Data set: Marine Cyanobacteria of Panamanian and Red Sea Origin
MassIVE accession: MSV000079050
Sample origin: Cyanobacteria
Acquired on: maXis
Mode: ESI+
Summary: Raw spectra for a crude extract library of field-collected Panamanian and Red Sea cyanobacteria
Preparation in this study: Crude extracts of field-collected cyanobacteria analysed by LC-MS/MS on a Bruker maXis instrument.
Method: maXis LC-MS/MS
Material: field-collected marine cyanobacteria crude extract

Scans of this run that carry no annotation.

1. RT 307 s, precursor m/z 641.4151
592.881	100
100.112	66
440.790	58
593.381	57
641.422	49
628.396	46
567.371	30
628.900	30
576.865	25
311.196	24
184.097	24
343.223	23
504.337	23
593.883	22
535.347	21
216.124	20
441.295	20
577.367	19
555.872	18
504.839	17
456.804	17
209.089	16
198.109	15
376.221	15
211.145	14
556.874	14
629.401	14
606.381	12

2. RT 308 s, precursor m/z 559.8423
556.832	100
557.336	74
559.845	43
557.834	34
186.111	20
558.333	16
158.115	14
450.811	13
196.131	12
450.283	12
472.284	12
472.793	11
223.134	10
473.285	9
451.323	9
351.710	9
352.195	9
412.279	8
478.309	8
401.266	8
366.211	7
402.244	7
443.251	7
169.118	7
289.174	7
387.278	7
138.101	7
366.713	7

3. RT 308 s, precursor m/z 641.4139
100.112	100
592.879	65
593.381	61
440.791	45
535.346	40
216.124	37
268.179	35
567.371	33
308.198	30
311.194	27
198.112	26
504.338	26
628.396	26
126.057	25
343.221	23
438.300	23
628.903	23
191.109	23
183.148	22
326.239	22
284.191	22
555.869	22
593.885	21
504.839	21
577.367	18
184.149	17
536.350	17
456.805	17

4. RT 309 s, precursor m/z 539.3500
398.264	100
186.112	70
539.358	30
508.347	28
399.271	26
296.195	23
211.144	16
325.159	12
158.118	12
267.167	11
395.268	10
400.263	10
511.349	10
185.160	8
311.223	8
187.116	7
283.176	7
114.054	7
142.082	6
213.157	6
335.229	6
282.180	6
297.196	6
324.228	6
307.172	6
394.270	6
155.114	6
159.117	6

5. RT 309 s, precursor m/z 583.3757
583.380	100
581.234	12
581.361	11
581.834	11
537.246	9
564.368	8
153.130	8
437.267	8
581.374	8
341.121	7
373.225	7
212.097	7
311.102	6
414.316	6
170.112	6
357.152	6
464.222	6
567.811	6
281.122	5
581.433	5

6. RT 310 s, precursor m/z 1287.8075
535.348	100
438.296	73
1287.811	47
567.376	44
343.223	41
100.112	40
536.350	39
308.198	36
568.379	19
311.194	17
439.298	17
344.228	11
440.311	9
309.199	9
537.357	9
650.413	8
315.220	7
228.159	7
223.144	6
390.238	6
618.385	5
310.206	5
651.414	4
945.605	4
144.099	4
101.115	4
721.457	4
264.204	4

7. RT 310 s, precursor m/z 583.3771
583.382	100
335.214	7
537.261	6
140.070	5
331.843	5
244.085	5
581.355	5
580.390	5
581.241	5
299.194	5
489.261	5
509.255	5
581.258	4
344.137	4
123.083	4
581.841	4
580.831	4
313.166	4
193.095	4
318.173	4
385.169	4
319.237	3
579.788	3

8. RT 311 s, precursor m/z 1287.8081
535.348	100
438.296	75
567.375	74
308.197	52
343.223	49
100.111	44
1287.813	40
536.350	30
568.375	25
439.297	25
311.197	20
228.157	15
344.226	14
537.354	12
650.408	11
390.234	9
126.054	8
391.241	7
309.198	6
491.359	6
440.294	5
671.418	5
101.114	5
538.355	4
439.344	4
198.117	4
156.137	4
223.145	4

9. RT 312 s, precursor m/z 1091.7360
398.266	100
412.281	40
564.374	29
578.386	27
399.268	25
1074.717	24
693.453	19
735.502	17
186.110	15
565.378	15
1089.730	15
677.454	12
1075.713	12
1091.741	11
1076.708	10
511.354	9
927.574	8
1088.737	8
216.119	8
172.092	8
211.141	8
580.395	7
128.107	7
253.096	7
400.272	7
566.382	7
621.442	6
413.283	6

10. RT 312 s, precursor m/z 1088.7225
398.263	100
412.279	38
186.113	26
1074.710	25
735.492	23
564.378	21
578.390	21
1075.708	18
399.266	17
677.455	16
285.181	12
413.284	12
693.462	12
736.500	11
608.413	10
678.462	10
187.108	9
580.386	9
282.185	9
906.607	9
565.375	8
1085.729	8
296.196	8
511.355	8
735.593	8
691.489	7
1076.744	7
156.104	7

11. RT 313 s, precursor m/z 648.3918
645.416	100
644.912	40
628.898	30
648.393	30
100.111	27
646.423	27
644.413	21
593.376	18
593.882	17
441.801	16
326.209	13
645.907	13
441.294	12
556.367	11
325.712	11
629.906	10
645.491	10
311.198	10
308.195	9
629.396	9
556.874	9
343.216	9
155.115	8
577.367	8
211.151	8
184.102	8
504.842	7
312.204	7

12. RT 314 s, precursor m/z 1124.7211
1124.731	100
185.127	6
412.277	5
557.341	5
579.380	5
1120.686	5
413.278	4
556.829	4
570.836	4
571.863	4
550.642	4
578.388	4
1121.690	3
186.110	3
580.397	3
363.164	3
1119.697	3
663.261	3

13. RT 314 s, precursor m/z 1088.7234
398.264	100
399.266	48
412.279	43
1074.713	35
579.393	31
564.373	27
578.392	22
511.342	22
1088.724	17
677.454	17
691.474	14
285.186	13
1076.725	13
156.101	13
1075.721	13
384.250	12
413.282	12
186.111	11
312.227	11
398.210	11
919.617	11
906.599	11
735.496	10
396.262	10
509.359	10
693.452	10
508.355	10
679.463	10

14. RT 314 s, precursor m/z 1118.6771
1118.683	100
412.280	92
168.103	61
564.383	43
283.200	38
1102.740	37
563.384	35
1114.674	34
186.111	30
1115.670	28
1116.772	22
450.298	22
413.287	21
677.466	19
725.376	17
749.504	16
859.452	16
731.925	15
738.899	15
156.098	14
228.174	14
233.103	14
1116.469	14
1104.745	14
1103.732	14
571.361	13
312.227	13
227.182	12

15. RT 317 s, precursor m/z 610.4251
610.427	100
608.410	18
607.400	4
578.405	3
455.289	3
343.238	3
577.412	3
195.136	2
313.186	2
481.316	2
388.189	2
458.205	2
587.867	2
108.089	2
227.160	2
315.188	2
590.368	2
267.165	2
155.083	1
420.305	1
145.100	1

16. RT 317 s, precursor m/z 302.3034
302.308	100
282.242	82
219.209	15
300.180	13
283.245	12
147.115	10
154.126	8
237.220	8
121.070	8
268.301	8
159.116	5
161.128	5
255.215	5

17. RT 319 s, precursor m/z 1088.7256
398.266	100
578.390	42
412.280	40
1074.723	36
399.268	34
677.457	34
225.156	27
564.370	24
186.113	23
736.497	21
413.281	20
1075.723	19
579.391	17
735.497	16
296.197	16
678.456	15
693.454	14
187.115	13
565.375	12
400.270	12
282.185	11
508.350	9
396.264	9
580.393	9
511.352	9
692.506	9
1076.726	9
512.351	8

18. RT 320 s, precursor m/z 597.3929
597.396	100
441.286	30
455.298	14
383.246	7
565.236	6
325.197	4
565.319	4
384.338	4
191.109	4
398.694	4
381.261	4
192.109	3
371.238	3
425.287	3
463.265	3
517.197	3
169.120	3
456.315	3
595.310	3
595.196	3
391.201	3
458.282	3
384.224	2
387.253	2
181.099	2
299.172	2
595.246	2
538.251	2

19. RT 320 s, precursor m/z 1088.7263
398.266	100
412.278	37
399.271	33
735.498	32
564.381	26
1074.715	25
186.112	21
578.390	21
1088.731	17
677.466	17
285.183	16
693.460	13
565.382	13
608.400	10
1075.705	10
579.389	10
905.615	9
1086.718	9
299.194	8
511.336	8
694.441	8
400.267	8
563.363	8
413.278	8
410.286	8
324.222	7
1076.710	7
398.353	7

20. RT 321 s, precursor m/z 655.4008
100.112	100
596.861	38
198.112	27
311.196	26
162.113	22
652.405	22
653.413	21
644.413	19
506.337	17
325.706	16
535.344	16
579.383	16
343.229	15
599.897	15
652.915	15
623.378	13
216.128	13
170.114	13
363.158	13
277.187	12
597.862	12
513.348	12
173.093	11
499.333	11
170.066	11
611.417	11
343.129	11
644.911	11

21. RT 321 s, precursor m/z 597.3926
597.399	100
565.236	14
442.291	11
111.081	9
383.330	9
567.234	8
566.251	8
425.273	8
357.185	7
537.254	7
317.134	6
507.233	6
562.815	6
332.175	5
175.067	5
469.334	5
353.230	4
299.173	4
595.258	4
383.230	4
430.187	4
441.287	4

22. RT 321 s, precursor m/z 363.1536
363.157	100
361.243	13
222.105	9
247.143	9
110.074	8
361.157	8
186.236	8
153.129	8
349.217	7
250.136	6
361.192	6
325.182	6

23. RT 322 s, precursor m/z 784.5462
782.533	100
568.823	76
595.298	66
553.381	56
422.849	50
622.336	50
522.232	45
447.301	41
571.393	35
709.444	34

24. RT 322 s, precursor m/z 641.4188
641.424	100
100.112	29
592.880	18
593.382	14
311.196	12
308.194	12
156.103	11
440.787	10
586.370	8
586.872	8
438.293	8
441.292	8
628.899	8
199.145	8
628.395	8
343.222	7
556.364	7
567.373	7
326.243	7
268.174	7
555.873	7
576.863	6
183.148	6
456.807	6
198.112	6
504.843	6
325.710	6
593.882	6

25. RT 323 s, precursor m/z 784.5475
784.552	100
782.541	8
752.522	8
707.405	6
526.345	6
184.169	6
570.846	6
137.100	5
754.575	5
721.439	5

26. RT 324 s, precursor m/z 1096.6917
1096.699	100
412.280	19
578.391	6
186.113	5
691.471	4
749.510	4
1094.678	4
398.265	4
579.395	2
299.197	2
338.244	2
525.376	2
906.610	2
564.376	2
694.436	2
1076.733	2
227.174	2
399.270	2
750.531	1
312.226	1
1075.733	1
300.193	1
296.195	1
693.448	1
820.555	1
933.650	1
413.276	1
997.652	1

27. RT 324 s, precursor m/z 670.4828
513.347	100
513.847	76
668.468	62
100.112	47
514.350	35
309.182	32
459.315	24
398.766	23
326.213	22
156.101	18
343.220	17
268.179	17
567.377	17
497.331	16
132.103	16
311.199	15
398.264	15
308.198	13
568.378	13
438.297	12
325.710	12
184.096	12
670.478	11
183.146	10
514.852	10
535.340	10
216.122	9
536.350	9

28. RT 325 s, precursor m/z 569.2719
569.277	100
509.251	16
510.254	9
542.286	8
186.110	8
481.227	7
242.138	6
481.262	6
567.352	6
296.188	6
330.209	5
365.729	5
541.278	5
508.245	4
422.265	4
486.306	4
540.234	4
316.681	4
486.803	4
566.842	4
366.232	3
411.225	3
123.078	3
495.233	3
451.211	3
409.239	3
539.269	3
436.221	3

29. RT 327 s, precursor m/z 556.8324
556.837	100
450.811	83
451.309	77
450.292	34
168.101	26
394.273	26
186.112	25
283.199	20
351.710	20
196.133	19
472.781	19
282.187	18
472.284	16
401.741	15
352.207	15
158.119	14
506.815	14
362.260	14
400.757	13
471.306	13
242.139	12
396.283	12
533.341	12
387.767	12
542.874	11
339.201	11
554.246	11
169.128	11

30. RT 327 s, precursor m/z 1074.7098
398.264	100
186.112	31
564.374	26
1074.719	20
399.268	19
693.449	16
677.462	15
285.182	13
565.376	10
694.455	7
678.457	7
511.348	7
395.269	6
905.606	6
282.182	6
467.292	6
296.196	5
298.213	5
400.271	5
283.197	5
907.601	4
508.351	4
906.615	4
679.460	4
566.377	4
409.276	3
608.397	3
401.271	3

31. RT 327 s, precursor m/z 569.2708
569.276	100
509.251	19
541.281	13
186.112	12
461.803	11
510.256	10
330.723	10
566.843	9
344.208	7
481.268	7
486.794	7
413.284	7
168.099	7
399.234	7
281.183	6
411.209	6
539.260	6
486.287	6
360.175	6
532.308	5
159.113	5
317.683	5
453.259	5
346.202	5
552.346	5
316.691	5
100.110	5
197.194	5

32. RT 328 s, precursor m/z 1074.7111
398.264	100
564.374	44
399.268	34
186.112	20
677.463	19
693.453	16
1074.714	14
565.373	9
183.112	9
694.460	8
906.619	8
285.180	8
395.263	8
511.344	8
905.603	7
678.458	7
298.214	5
566.387	5
792.518	5
907.605	5
400.271	5
296.196	5
282.182	5
411.295	5
679.469	4
282.209	4
889.606	4
187.113	4

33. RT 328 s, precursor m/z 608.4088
608.413	100
576.385	7
578.400	6
141.067	4
577.388	4
315.194	4
157.104	3
606.461	3
460.328	3
579.403	3
295.117	3
107.148	3
495.912	3
510.356	2
605.408	2
305.210	2
580.401	2
381.258	2
452.322	2
606.432	2
318.231	2

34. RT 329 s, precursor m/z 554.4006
412.281	100
186.111	44
394.275	30
413.283	29
426.298	29
349.251	21
211.143	19
450.812	18
247.168	16
170.119	15
522.372	15
158.116	13
156.099	12
414.283	12
395.274	11
317.224	11
195.140	11
222.149	10
338.244	10
183.147	10
137.096	10
398.258	10
409.281	10
284.197	10
283.200	10
318.228	9
523.366	9
427.302	9

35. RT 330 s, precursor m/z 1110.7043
1110.713	100
412.280	16
563.379	15
283.206	14
441.308	9
168.099	8
413.281	8
564.389	6
371.166	6
235.130	6
570.836	5
608.416	5
227.178	5
589.256	5
900.608	5
186.116	4
450.300	4
579.387	4
677.474	4
666.453	4
281.193	4

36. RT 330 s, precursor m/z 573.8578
570.855	100
571.354	48
571.852	44
573.857	44
186.113	15
395.223	12
520.832	12
383.263	10
572.352	10
380.241	10
365.729	9
486.293	9
168.098	8
187.113	8
412.288	7
493.789	7
344.215	7
415.292	7
156.102	7
276.169	7
127.077	7
171.122	7
458.283	7
200.115	7
330.659	7
343.718	7
414.771	7
464.323	7

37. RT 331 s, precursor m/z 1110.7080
1110.713	100
563.378	23
283.203	14
412.273	9
450.293	8
676.487	8
578.387	7
413.284	7
922.898	6
1107.740	6
506.759	6
663.397	6
548.795	5
557.342	5
227.174	5
1108.691	5
564.387	4
564.348	4
168.096	4
749.507	4
900.617	4
398.263	4
535.396	4

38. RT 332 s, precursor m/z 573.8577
570.852	100
571.348	73
571.856	30
573.855	28
570.385	14
168.099	14
186.111	12
394.230	12
158.118	11
344.212	11
330.213	11
329.174	11
457.946	11
296.181	10
465.325	9
462.314	9
211.135	9
396.227	9
380.239	8
412.280	8
410.197	7
296.208	7
354.730	7
147.082	7
188.078	7
339.701	6
478.829	6
199.182	6

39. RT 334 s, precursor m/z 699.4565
699.463	100
137.097	20
357.141	20
697.445	12
195.140	12
183.119	11
480.345	9
247.080	9
486.677	9
237.193	8
281.182	8
379.206	8
184.095	8
630.749	8
147.086	8
548.863	8
356.262	7
100.111	7
149.133	7
161.131	7
189.132	7
193.132	7
576.431	7
363.266	6
672.495	6
138.102	6
313.163	6
387.254	6

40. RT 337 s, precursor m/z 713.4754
713.479	100
557.365	13
558.369	5
499.326	5
571.381	5
681.454	2
500.324	2
572.380	2
441.280	2
573.392	1
541.376	1
559.373	1
527.366	1
371.158	1
186.110	1
439.307	1
135.080	1
442.276	1
660.465	1
679.403	1
465.319	1
469.323	1
541.311	1
682.466	1
180.107	1
506.827	1
287.804	1
542.377	1

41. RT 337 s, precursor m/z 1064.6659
1064.667	100
357.140	5
553.811	4
358.148	4
293.136	4
1042.695	3
1044.693	2
713.491	2
436.293	2

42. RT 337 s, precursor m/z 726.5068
726.509	100
724.495	42
499.320	5
567.827	4
571.358	4
692.471	4
522.346	4
711.465	4
568.332	3
641.428	3
570.853	3
600.406	3
664.477	3
696.529	3
241.306	3
590.330	3
303.811	3
568.402	3
695.487	3
557.361	3
478.272	3
556.290	3
151.133	3
571.848	3
298.238	3
137.101	2
715.444	2
189.127	2

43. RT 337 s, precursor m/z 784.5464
784.552	100
782.539	26
629.415	15
769.502	10
208.142	9
556.904	9
363.186	8
387.237	8
392.247	8
442.510	8
542.334	8
714.481	7
357.148	6
449.220	6
571.375	6
615.405	6
688.479	5

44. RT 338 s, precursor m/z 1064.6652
1064.670	100
1042.696	4
187.130	3
585.315	3
1044.691	3
656.862	3
284.204	3
1045.717	2

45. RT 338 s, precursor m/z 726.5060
726.512	100
724.495	50
571.377	7
694.484	7
191.101	6
541.373	6
111.088	5
582.849	5
695.481	4
570.847	4
568.821	4
504.344	4
364.244	4
241.158	4
723.791	4
724.117	4
163.111	4
589.407	4
141.069	3
568.386	3
502.302	3
572.848	3
575.340	3
159.108	3
391.173	3
518.313	3
175.106	3
572.348	3

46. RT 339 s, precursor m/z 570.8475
570.851	100
186.113	17
380.235	11
394.232	11
281.183	10
168.100	9
486.799	7
380.738	7
438.759	7
484.298	6
520.828	6
569.273	6
568.334	5
412.273	5
436.774	5
158.119	5
486.300	5
296.181	5
415.751	5
171.153	5
403.741	5
188.116	5
344.209	5
365.219	5
167.120	5
394.736	5
282.185	4
346.206	4

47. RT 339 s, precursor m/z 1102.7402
412.280	100
578.390	33
413.282	20
186.112	19
749.515	16
1102.743	16
691.477	14
579.398	11
299.197	9
750.519	8
933.634	7
692.474	6
156.099	5
338.243	5
525.364	5
1098.703	5
414.285	5
225.158	4
339.248	4
1099.696	4
622.419	3
751.528	3
227.173	3
1088.740	3
296.194	3
1097.688	3
409.280	3
398.259	3

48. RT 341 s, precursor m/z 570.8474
570.851	100
186.112	26
158.118	18
415.757	13
281.188	11
416.253	10
168.102	10
296.178	9
486.299	8
412.278	8
403.245	7
157.133	7
330.211	7
567.361	7
521.824	7
464.292	7
365.732	7
413.278	7
380.238	6
422.259	6
519.355	6
282.183	6
521.326	6
394.730	5
422.758	5
356.253	5
562.331	5
394.235	5

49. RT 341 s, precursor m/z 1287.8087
535.348	100
438.296	71
567.372	69
343.225	62
1287.808	59
536.350	43
100.111	42
308.198	37
568.376	29
311.197	26
439.294	18
650.414	14
198.111	14
296.195	13
228.157	13
390.246	12
391.228	11
344.229	10
682.436	10
312.198	10
101.118	9
537.352	9
521.324	8
309.200	8
651.419	8
535.412	7
569.375	7
223.142	7

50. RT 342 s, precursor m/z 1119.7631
412.279	100
1102.750	42
1117.760	32
186.109	28
578.388	28
413.281	27
563.383	27
1116.769	25
1103.749	22
750.500	20
749.518	20
1104.755	17
594.383	17
156.101	15
299.188	14
414.291	14
441.303	14
578.517	14
742.482	13
168.100	13
579.396	13
623.417	12
363.153	11
933.634	11
121.872	10
1100.737	10
691.470	10
582.369	10

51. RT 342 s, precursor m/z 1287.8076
535.351	100
1287.818	100
438.296	81
567.376	74
343.222	49
308.195	42
311.197	39
536.352	37
100.112	28
568.381	16
228.155	15
229.159	14
537.355	13
309.195	11
439.295	10
569.375	9
1185.756	8
312.199	8
391.243	8
703.439	8
440.301	7
390.240	7
315.217	7
344.214	7
491.357	7
650.409	7
409.277	6
156.137	6
